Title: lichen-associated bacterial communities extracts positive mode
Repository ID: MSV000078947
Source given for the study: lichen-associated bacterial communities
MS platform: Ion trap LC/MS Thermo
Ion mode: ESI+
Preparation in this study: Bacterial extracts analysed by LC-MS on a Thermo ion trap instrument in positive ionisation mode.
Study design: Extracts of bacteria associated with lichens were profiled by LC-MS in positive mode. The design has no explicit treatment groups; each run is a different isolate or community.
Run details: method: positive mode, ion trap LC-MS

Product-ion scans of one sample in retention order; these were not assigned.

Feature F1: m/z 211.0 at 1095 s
  70.0 / 22
  86.0 / 8
  113.6 / 2
  127.1 / 3
  155.0 / 10
  165.9 / 13
  182.3 / 3
  183.0 / 100
  193.0 / 12
  194.1 / 27

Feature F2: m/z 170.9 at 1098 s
  72.0 / 34
  89.0 / 100
  92.0 / 68
  126.1 / 29
  128.6 / 88
  129.8 / 32
  146.6 / 57
  147.7 / 81
  152.1 / 29
  170.9 / 28

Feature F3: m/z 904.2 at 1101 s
  563.1 / 45
  696.3 / 51
  823.2 / 41
  836.6 / 40
  844.6 / 53
  870.1 / 68
  874.4 / 38
  885.4 / 100
  886.0 / 53
  887.6 / 48

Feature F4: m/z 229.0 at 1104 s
  100.9 / 9
  110.9 / 11
  128.8 / 81
  140.8 / 18
  146.8 / 82
  193.0 / 18
  209.3 / 9
  210.2 / 34
  210.9 / 100
  228.9 / 6

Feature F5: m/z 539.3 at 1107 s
  339.7 / 42
  376.8 / 46
  381.2 / 76
  412.3 / 55
  449.3 / 57
  463.3 / 44
  495.5 / 49
  508.2 / 53
  520.1 / 100
  521.7 / 57

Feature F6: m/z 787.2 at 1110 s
  373.1 / 100
  387.0 / 17
  415.1 / 24
  514.6 / 12
  569.9 / 14
  585.2 / 13
  655.7 / 15
  668.3 / 12
  757.4 / 13
  769.4 / 23

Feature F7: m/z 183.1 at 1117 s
  91.7 / 2
  126.8 / 3
  128.7 / 6
  141.8 / 4
  151.6 / 4
  154.1 / 2
  154.9 / 4
  159.6 / 15
  164.9 / 3
  183.2 / 100

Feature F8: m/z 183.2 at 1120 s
  111.0 / 8
  129.0 / 8
  137.9 / 12
  141.9 / 10
  154.2 / 2
  155.0 / 13
  159.7 / 21
  165.0 / 5
  171.4 / 4
  183.2 / 100

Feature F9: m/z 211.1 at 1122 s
  69.9 / 56
  85.9 / 4
  108.6 / 3
  127.1 / 4
  154.9 / 8
  166.1 / 24
  183.1 / 100
  193.0 / 8
  194.1 / 35
  195.0 / 3

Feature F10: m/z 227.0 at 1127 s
  86.1 / 11
  99.9 / 21
  180.9 / 13
  181.8 / 5
  185.0 / 5
  195.0 / 5
  198.3 / 4
  199.2 / 6
  209.0 / 100
  210.0 / 5

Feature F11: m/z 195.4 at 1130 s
  57.9 / 11
  135.0 / 24
  136.0 / 17
  137.1 / 9
  138.1 / 100
  139.0 / 9
  166.9 / 13
  177.1 / 20
  182.7 / 18
  195.2 / 17

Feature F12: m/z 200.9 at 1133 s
  100.7 / 5
  110.8 / 14
  128.8 / 100
  146.8 / 18
  152.7 / 2
  176.4 / 7
  182.1 / 3
  182.9 / 24
  183.7 / 2

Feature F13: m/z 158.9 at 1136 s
  88.8 / 23
  96.8 / 19
  105.2 / 15
  106.9 / 36
  114.6 / 13
  124.7 / 100
  128.8 / 45
  135.8 / 15
  140.9 / 25
  146.7 / 35

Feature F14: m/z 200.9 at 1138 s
  100.9 / 5
  110.9 / 20
  128.0 / 5
  128.8 / 100
  136.9 / 4
  146.8 / 26
  158.8 / 5
  176.1 / 5
  177.1 / 4
  182.9 / 33

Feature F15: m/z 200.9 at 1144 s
  99.9 / 3
  101.1 / 5
  110.8 / 10
  127.9 / 7
  128.8 / 100
  146.8 / 20
  158.8 / 4
  176.4 / 6
  182.9 / 37
  198.7 / 3

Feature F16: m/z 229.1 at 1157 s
  71.0 / 6
  82.9 / 8
  128.2 / 12
  128.9 / 39
  140.9 / 19
  146.8 / 52
  192.9 / 31
  201.2 / 6
  210.1 / 29
  210.9 / 100

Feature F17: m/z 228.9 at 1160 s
  82.9 / 6
  86.1 / 7
  128.7 / 56
  140.9 / 11
  146.8 / 52
  193.0 / 25
  199.9 / 11
  210.0 / 21
  210.9 / 100
  228.9 / 7

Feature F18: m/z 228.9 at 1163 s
  100.1 / 6
  128.0 / 5
  128.9 / 43
  140.9 / 19
  146.8 / 72
  192.9 / 16
  210.0 / 10
  210.9 / 100
  212.0 / 7
  228.8 / 6

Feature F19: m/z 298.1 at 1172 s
  140.9 / 21
  212.2 / 44
  239.0 / 100
  252.2 / 31
  265.9 / 41
  269.0 / 61
  270.8 / 36
  279.1 / 71
  280.0 / 86
  288.6 / 40

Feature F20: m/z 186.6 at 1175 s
  128.9 / 49
  135.9 / 20
  142.7 / 7
  144.5 / 9
  146.3 / 34
  158.8 / 13
  163.8 / 44
  170.0 / 8
  181.7 / 100
  186.8 / 17

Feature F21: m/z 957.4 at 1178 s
  384.8 / 75
  632.4 / 78
  724.4 / 94
  737.5 / 65
  761.4 / 45
  840.0 / 73
  842.1 / 64
  869.8 / 100
  899.7 / 70
  926.6 / 57

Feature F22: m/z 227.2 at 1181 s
  85.9 / 12
  100.0 / 9
  117.0 / 3
  156.3 / 4
  158.8 / 5
  181.2 / 5
  195.0 / 3
  199.1 / 17
  208.2 / 5
  209.1 / 100

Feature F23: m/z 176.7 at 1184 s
  103.5 / 18
  106.9 / 17
  117.0 / 8
  121.1 / 17
  130.5 / 15
  134.7 / 27
  148.9 / 44
  157.9 / 33
  158.9 / 65
  176.7 / 100

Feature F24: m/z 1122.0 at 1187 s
  790.3 / 11
  838.2 / 6
  857.7 / 6
  877.9 / 7
  889.9 / 46
  970.4 / 16
  989.6 / 22
  990.3 / 100
  995.7 / 6
  1078.9 / 5

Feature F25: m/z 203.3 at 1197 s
  94.9 / 87
  120.9 / 82
  135.0 / 52
  136.0 / 49
  146.8 / 77
  160.5 / 63
  184.9 / 100
  188.8 / 69
  201.5 / 90
  203.2 / 48

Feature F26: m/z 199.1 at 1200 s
  74.1 / 22
  91.0 / 78
  113.0 / 32
  149.1 / 19
  153.1 / 18
  157.1 / 26
  171.1 / 35
  181.2 / 100
  182.5 / 39
  194.5 / 19

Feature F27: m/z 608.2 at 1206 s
  225.2 / 38
  438.0 / 23
  446.4 / 45
  464.8 / 74
  489.2 / 59
  522.6 / 52
  525.8 / 24
  535.8 / 27
  590.0 / 100
  593.5 / 17

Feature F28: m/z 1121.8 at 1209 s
  678.1 / 11
  766.0 / 15
  777.5 / 11
  790.3 / 8
  869.9 / 7
  878.1 / 25
  890.0 / 55
  990.1 / 100
  1015.4 / 8
  1103.4 / 11

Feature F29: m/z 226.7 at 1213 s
  85.8 / 22
  99.9 / 8
  116.9 / 5
  153.0 / 5
  158.9 / 12
  170.8 / 6
  180.8 / 5
  199.0 / 20
  209.1 / 100
  210.1 / 8

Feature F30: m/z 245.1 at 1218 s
  70.1 / 12
  98.8 / 3
  109.5 / 4
  120.1 / 77
  130.9 / 8
  171.9 / 3
  184.5 / 3
  200.0 / 8
  217.0 / 100
  227.8 / 7

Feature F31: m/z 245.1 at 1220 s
  69.8 / 18
  120.1 / 100
  128.8 / 4
  131.0 / 10
  172.3 / 6
  199.9 / 8
  216.3 / 7
  217.0 / 95
  217.9 / 4
  228.0 / 7

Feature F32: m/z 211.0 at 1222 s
  69.8 / 29
  70.6 / 5
  85.9 / 32
  112.6 / 5
  126.9 / 5
  138.1 / 15
  155.0 / 16
  183.1 / 100
  192.9 / 23
  194.0 / 17

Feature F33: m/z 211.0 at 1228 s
  69.9 / 32
  86.0 / 35
  126.9 / 12
  155.0 / 11
  167.1 / 6
  182.5 / 11
  183.1 / 100
  193.0 / 49
  194.1 / 9
  195.2 / 6

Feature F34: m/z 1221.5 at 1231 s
  758.1 / 6
  866.6 / 11
  877.5 / 9
  878.2 / 30
  889.9 / 14
  952.7 / 6
  978.0 / 18
  979.3 / 6
  990.0 / 59
  1090.0 / 100

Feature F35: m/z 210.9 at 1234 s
  69.9 / 44
  85.9 / 37
  138.2 / 13
  147.1 / 7
  154.2 / 7
  155.0 / 23
  181.1 / 7
  183.1 / 100
  193.0 / 31
  194.1 / 27

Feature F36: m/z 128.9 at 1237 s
  68.9 / 17
  82.0 / 8
  88.9 / 4
  99.9 / 5
  101.0 / 28
  110.1 / 24
  111.0 / 100
  128.6 / 7

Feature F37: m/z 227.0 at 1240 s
  86.0 / 7
  99.9 / 9
  136.1 / 5
  158.7 / 19
  181.2 / 5
  198.4 / 5
  199.1 / 13
  209.0 / 100
  210.2 / 4
  227.0 / 8

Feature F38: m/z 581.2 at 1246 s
  440.3 / 64
  476.5 / 37
  479.2 / 39
  485.8 / 37
  523.3 / 89
  529.9 / 39
  540.7 / 44
  550.6 / 100
  551.9 / 49
  563.5 / 53

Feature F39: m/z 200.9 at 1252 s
  110.3 / 2
  110.9 / 10
  125.7 / 3
  128.7 / 100
  146.1 / 4
  146.8 / 16
  158.9 / 5
  176.7 / 10
  181.9 / 5
  182.9 / 24

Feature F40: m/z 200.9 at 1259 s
  110.7 / 18
  127.4 / 5
  128.1 / 8
  128.8 / 100
  146.7 / 28
  159.0 / 5
  173.2 / 4
  176.6 / 8
  182.0 / 4
  182.9 / 35

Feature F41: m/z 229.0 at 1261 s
  100.5 / 5
  111.0 / 10
  128.1 / 7
  128.8 / 41
  140.8 / 9
  146.7 / 57
  193.0 / 14
  210.0 / 11
  210.9 / 100
  228.9 / 8

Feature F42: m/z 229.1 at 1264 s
  110.8 / 7
  128.2 / 7
  128.8 / 44
  140.9 / 17
  146.1 / 7
  146.8 / 40
  186.9 / 6
  193.0 / 16
  200.0 / 4
  210.8 / 100

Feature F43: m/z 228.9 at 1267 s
  83.0 / 7
  100.8 / 6
  127.9 / 4
  128.8 / 24
  140.9 / 9
  146.8 / 40
  173.0 / 4
  193.1 / 4
  209.9 / 12
  210.9 / 100

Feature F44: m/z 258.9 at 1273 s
  146.8 / 32
  184.7 / 11
  197.9 / 15
  235.0 / 52
  235.7 / 65
  241.0 / 13
  247.9 / 20
  252.7 / 15
  253.3 / 13
  258.6 / 100

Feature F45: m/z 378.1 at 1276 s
  105.6 / 25
  142.9 / 22
  163.1 / 24
  342.2 / 26
  352.6 / 24
  359.0 / 22
  362.6 / 33
  367.6 / 19
  376.4 / 22
  378.3 / 100

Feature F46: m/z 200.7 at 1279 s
  101.0 / 3
  110.8 / 11
  128.8 / 100
  146.7 / 22
  158.9 / 17
  164.8 / 3
  175.1 / 3
  175.9 / 7
  176.6 / 21
  182.9 / 33

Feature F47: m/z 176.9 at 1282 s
  105.1 / 8
  118.2 / 6
  134.9 / 24
  145.3 / 11
  148.9 / 17
  154.1 / 6
  158.0 / 14
  159.0 / 100
  173.0 / 8
  176.9 / 92

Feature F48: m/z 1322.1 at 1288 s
  765.6 / 11
  866.0 / 11
  878.0 / 18
  978.0 / 9
  990.1 / 30
  1021.7 / 8
  1078.0 / 36
  1090.0 / 85
  1091.1 / 14
  1190.0 / 100

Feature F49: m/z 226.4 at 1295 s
  85.9 / 13
  98.1 / 8
  100.3 / 21
  153.1 / 9
  158.8 / 29
  181.8 / 10
  183.7 / 9
  199.1 / 15
  208.4 / 11
  209.0 / 100

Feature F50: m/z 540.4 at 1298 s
  354.0 / 32
  363.8 / 46
  372.7 / 27
  399.7 / 37
  412.1 / 51
  464.2 / 35
  471.5 / 31
  477.4 / 100
  510.9 / 44
  512.0 / 28

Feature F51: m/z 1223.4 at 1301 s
  472.2 / 22
  778.5 / 21
  879.3 / 18
  989.9 / 24
  992.5 / 22
  1090.9 / 100
  1091.7 / 37
  1112.4 / 17
  1223.0 / 27
  1223.7 / 16

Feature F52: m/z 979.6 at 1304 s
  527.3 / 25
  558.3 / 33
  629.2 / 35
  793.4 / 23
  810.4 / 27
  848.1 / 23
  873.2 / 36
  881.1 / 37
  918.5 / 33
  962.4 / 100

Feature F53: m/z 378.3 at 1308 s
  190.6 / 28
  260.2 / 23
  320.7 / 62
  327.7 / 31
  332.8 / 23
  335.7 / 23
  347.9 / 35
  350.4 / 94
  360.9 / 65
  378.1 / 100

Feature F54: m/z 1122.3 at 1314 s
  454.2 / 18
  534.0 / 14
  626.3 / 14
  654.4 / 8
  778.0 / 7
  858.0 / 14
  878.0 / 16
  890.0 / 37
  969.8 / 17
  990.0 / 100

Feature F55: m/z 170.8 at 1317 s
  88.9 / 100
  92.3 / 58
  93.2 / 29
  100.9 / 26
  111.0 / 34
  128.9 / 32
  129.8 / 43
  140.6 / 37
  146.7 / 70
  152.5 / 33

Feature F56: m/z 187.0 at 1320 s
  114.9 / 20
  128.9 / 34
  135.7 / 21
  146.7 / 19
  159.1 / 22
  163.7 / 100
  168.6 / 25
  180.3 / 16
  181.5 / 77
  186.7 / 42

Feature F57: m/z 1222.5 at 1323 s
  766.2 / 16
  878.0 / 41
  878.8 / 11
  889.9 / 9
  977.5 / 8
  978.3 / 30
  990.2 / 60
  1070.0 / 15
  1090.0 / 100
  1091.1 / 17

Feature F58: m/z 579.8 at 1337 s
  240.3 / 33
  273.3 / 37
  340.1 / 36
  351.2 / 35
  466.3 / 35
  510.9 / 34
  518.9 / 36
  534.8 / 55
  551.0 / 82
  561.6 / 100

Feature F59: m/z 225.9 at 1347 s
  120.9 / 48
  165.6 / 80
  181.3 / 82
  183.2 / 46
  197.2 / 100
  197.8 / 37
  207.1 / 41
  208.1 / 65
  210.2 / 48
  226.0 / 61

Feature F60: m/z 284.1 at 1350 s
  112.0 / 2
  114.9 / 4
  130.1 / 100
  132.0 / 17
  152.9 / 6
  170.1 / 26
  171.0 / 5
  238.8 / 19
  267.0 / 10

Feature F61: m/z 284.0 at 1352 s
  115.0 / 7
  130.1 / 100
  132.1 / 42
  153.1 / 5
  170.1 / 21
  238.8 / 10
  255.7 / 6
  266.3 / 5
  267.0 / 9

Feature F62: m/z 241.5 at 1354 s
  159.9 / 24
  173.2 / 17
  185.1 / 25
  191.3 / 26
  201.6 / 25
  204.8 / 28
  225.9 / 20
  226.8 / 100
  235.4 / 20
  236.8 / 31

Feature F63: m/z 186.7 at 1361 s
  114.9 / 32
  128.9 / 68
  135.8 / 45
  146.8 / 47
  153.6 / 48
  155.5 / 26
  163.8 / 89
  181.6 / 100
  182.8 / 20
  187.0 / 39

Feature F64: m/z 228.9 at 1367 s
  82.9 / 5
  128.1 / 15
  128.8 / 62
  140.7 / 14
  146.8 / 60
  192.9 / 16
  204.3 / 6
  210.0 / 19
  210.9 / 100
  229.3 / 8

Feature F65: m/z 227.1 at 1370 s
  86.1 / 18
  100.1 / 7
  114.1 / 8
  158.7 / 22
  169.9 / 8
  180.9 / 10
  199.1 / 22
  208.3 / 10
  209.1 / 100
  226.8 / 22

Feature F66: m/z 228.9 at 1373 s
  100.9 / 8
  128.8 / 48
  141.0 / 8
  146.8 / 39
  191.1 / 9
  193.0 / 16
  205.2 / 6
  209.9 / 15
  211.0 / 100
  229.1 / 9

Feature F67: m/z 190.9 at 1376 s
  70.8 / 19
  128.4 / 28
  135.0 / 12
  149.0 / 78
  159.0 / 39
  160.5 / 19
  163.0 / 11
  166.8 / 28
  167.7 / 86
  173.1 / 100

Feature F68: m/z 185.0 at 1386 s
  68.8 / 58
  71.0 / 33
  79.1 / 7
  81.0 / 59
  86.8 / 13
  97.2 / 3
  98.9 / 100
  126.9 / 4
  139.6 / 3
  179.8 / 4

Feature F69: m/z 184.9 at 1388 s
  58.9 / 4
  68.8 / 34
  70.9 / 23
  78.9 / 6
  81.0 / 37
  87.0 / 8
  98.9 / 100
  116.7 / 3
  120.9 / 3
  140.7 / 4

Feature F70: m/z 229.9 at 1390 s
  128.2 / 19
  128.9 / 49
  140.8 / 30
  146.2 / 18
  146.9 / 53
  147.8 / 25
  193.1 / 20
  206.8 / 37
  211.0 / 100
  211.9 / 18

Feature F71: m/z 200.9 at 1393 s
  110.9 / 33
  128.8 / 100
  146.7 / 29
  155.1 / 5
  158.8 / 12
  172.1 / 8
  172.9 / 13
  176.6 / 19
  182.3 / 6
  182.9 / 34

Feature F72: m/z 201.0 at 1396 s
  100.8 / 2
  110.9 / 16
  127.3 / 6
  128.8 / 100
  146.8 / 24
  152.6 / 4
  177.0 / 5
  177.7 / 3
  183.0 / 33
  200.6 / 4

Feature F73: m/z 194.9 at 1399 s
  56.6 / 13
  57.9 / 10
  110.1 / 11
  135.0 / 54
  138.0 / 100
  151.0 / 14
  153.8 / 9
  166.9 / 14
  175.7 / 10
  195.1 / 10

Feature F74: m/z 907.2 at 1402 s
  688.3 / 62
  722.1 / 76
  747.5 / 100
  748.9 / 44
  794.3 / 56
  795.2 / 76
  822.9 / 50
  838.4 / 55
  863.5 / 55
  878.2 / 52

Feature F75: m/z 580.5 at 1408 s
  345.9 / 36
  350.3 / 44
  353.1 / 36
  487.3 / 26
  511.5 / 34
  534.8 / 43
  551.1 / 27
  561.0 / 75
  564.2 / 100
  580.3 / 24

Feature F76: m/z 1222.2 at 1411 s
  422.4 / 5
  613.7 / 9
  767.3 / 7
  777.8 / 14
  878.0 / 21
  978.2 / 37
  979.3 / 7
  990.1 / 41
  1090.0 / 100
  1091.0 / 21

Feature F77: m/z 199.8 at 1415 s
  116.0 / 7
  158.9 / 62
  171.2 / 9
  172.1 / 10
  175.6 / 17
  176.5 / 100
  181.1 / 10
  181.8 / 9
  194.8 / 7
  199.5 / 65

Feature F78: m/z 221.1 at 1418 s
  120.9 / 12
  164.8 / 12
  174.8 / 20
  175.5 / 14
  177.9 / 12
  192.1 / 39
  193.0 / 26
  203.1 / 23
  204.0 / 100
  205.0 / 37

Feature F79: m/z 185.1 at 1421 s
  68.9 / 48
  81.1 / 21
  86.1 / 23
  98.9 / 100
  140.9 / 20
  156.9 / 23
  158.0 / 18
  161.6 / 26
  170.1 / 18
  185.2 / 29

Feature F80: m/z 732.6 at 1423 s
  567.3 / 62
  583.1 / 41
  585.1 / 25
  622.9 / 23
  664.7 / 50
  676.1 / 24
  685.7 / 40
  686.3 / 19
  714.2 / 100
  732.2 / 18

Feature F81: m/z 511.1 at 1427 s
  246.1 / 49
  394.9 / 88
  412.2 / 65
  414.3 / 50
  452.2 / 44
  454.8 / 77
  482.4 / 63
  492.5 / 98
  493.4 / 47
  511.2 / 100

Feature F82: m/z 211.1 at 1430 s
  70.1 / 40
  86.0 / 60
  126.9 / 12
  137.9 / 12
  140.9 / 9
  154.9 / 21
  174.7 / 10
  182.9 / 100
  193.0 / 49
  194.1 / 25

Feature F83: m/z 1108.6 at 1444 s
  1074.6 / 86
  1090.9 / 100
  1108.6 / 32

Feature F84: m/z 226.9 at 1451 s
  85.9 / 12
  158.8 / 17
  170.4 / 5
  181.0 / 10
  184.3 / 12
  197.3 / 8
  199.0 / 8
  202.9 / 6
  209.1 / 100
  212.8 / 13

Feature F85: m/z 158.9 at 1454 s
  88.8 / 41
  106.7 / 26
  114.8 / 19
  116.4 / 11
  124.8 / 38
  128.8 / 100
  130.0 / 12
  135.8 / 17
  146.7 / 44
  147.9 / 24

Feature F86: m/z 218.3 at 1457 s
  173.1 / 4
  175.0 / 8
  176.7 / 7
  188.0 / 4
  189.1 / 9
  193.1 / 4
  194.6 / 11
  200.1 / 6
  203.0 / 100
  218.1 / 23

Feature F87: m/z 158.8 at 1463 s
  88.7 / 73
  106.6 / 72
  114.7 / 62
  124.6 / 75
  128.2 / 60
  129.0 / 84
  135.8 / 31
  146.6 / 100
  147.8 / 27
  158.8 / 33

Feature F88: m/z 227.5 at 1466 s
  80.0 / 5
  86.0 / 14
  99.9 / 9
  158.9 / 29
  180.8 / 10
  191.1 / 7
  199.1 / 31
  208.3 / 9
  209.1 / 100
  210.1 / 10

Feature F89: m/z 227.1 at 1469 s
  85.9 / 18
  100.2 / 15
  158.8 / 35
  181.0 / 11
  183.7 / 13
  191.0 / 9
  198.7 / 13
  209.1 / 100
  217.5 / 10
  227.3 / 16

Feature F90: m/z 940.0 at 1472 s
  472.9 / 32
  493.4 / 31
  564.3 / 48
  668.5 / 40
  822.8 / 31
  852.4 / 29
  872.2 / 75
  889.9 / 27
  895.9 / 29
  903.7 / 100

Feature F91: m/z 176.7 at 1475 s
  95.1 / 25
  133.0 / 41
  153.7 / 37
  158.0 / 19
  158.9 / 100
  161.0 / 18
  163.8 / 27
  168.1 / 51
  170.8 / 30
  177.0 / 62

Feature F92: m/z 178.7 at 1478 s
  107.2 / 26
  108.9 / 10
  122.8 / 43
  134.9 / 100
  138.0 / 18
  150.9 / 41
  155.6 / 51
  160.2 / 18
  161.1 / 60
  178.8 / 34

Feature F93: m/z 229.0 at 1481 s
  110.9 / 12
  128.8 / 50
  140.9 / 18
  145.9 / 8
  146.7 / 68
  169.0 / 6
  193.0 / 16
  209.9 / 13
  211.0 / 100
  229.1 / 15

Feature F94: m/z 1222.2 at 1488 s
  443.1 / 10
  778.0 / 14
  878.1 / 15
  890.1 / 16
  978.1 / 21
  990.0 / 50
  991.1 / 14
  1090.0 / 100
  1091.1 / 13
  1222.4 / 12

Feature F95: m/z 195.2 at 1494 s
  58.1 / 12
  109.1 / 11
  135.0 / 100
  138.0 / 85
  139.0 / 8
  149.2 / 13
  166.0 / 8
  175.7 / 12
  176.9 / 12
  178.0 / 9

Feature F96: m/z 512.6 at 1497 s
  289.0 / 56
  368.3 / 43
  412.9 / 55
  448.9 / 41
  453.3 / 54
  469.4 / 51
  476.1 / 59
  487.1 / 58
  494.3 / 100
  495.3 / 59

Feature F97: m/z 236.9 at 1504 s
  85.9 / 39
  148.9 / 44
  179.2 / 47
  208.0 / 37
  209.2 / 75
  211.7 / 60
  212.5 / 96
  213.7 / 99
  220.1 / 53
  237.3 / 100

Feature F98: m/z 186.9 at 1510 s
  114.7 / 59
  128.8 / 73
  146.8 / 42
  153.6 / 58
  158.7 / 66
  163.7 / 100
  168.3 / 25
  168.9 / 52
  181.7 / 67
  186.7 / 48

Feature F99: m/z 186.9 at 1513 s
  88.8 / 19
  128.9 / 51
  146.7 / 28
  163.8 / 65
  168.6 / 46
  170.0 / 12
  172.7 / 17
  180.9 / 26
  181.6 / 100
  186.8 / 13

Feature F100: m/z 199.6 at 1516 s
  99.3 / 51
  147.0 / 44
  154.2 / 49
  157.0 / 26
  158.8 / 49
  167.1 / 26
  175.6 / 34
  176.7 / 100
  181.0 / 61
  182.3 / 39
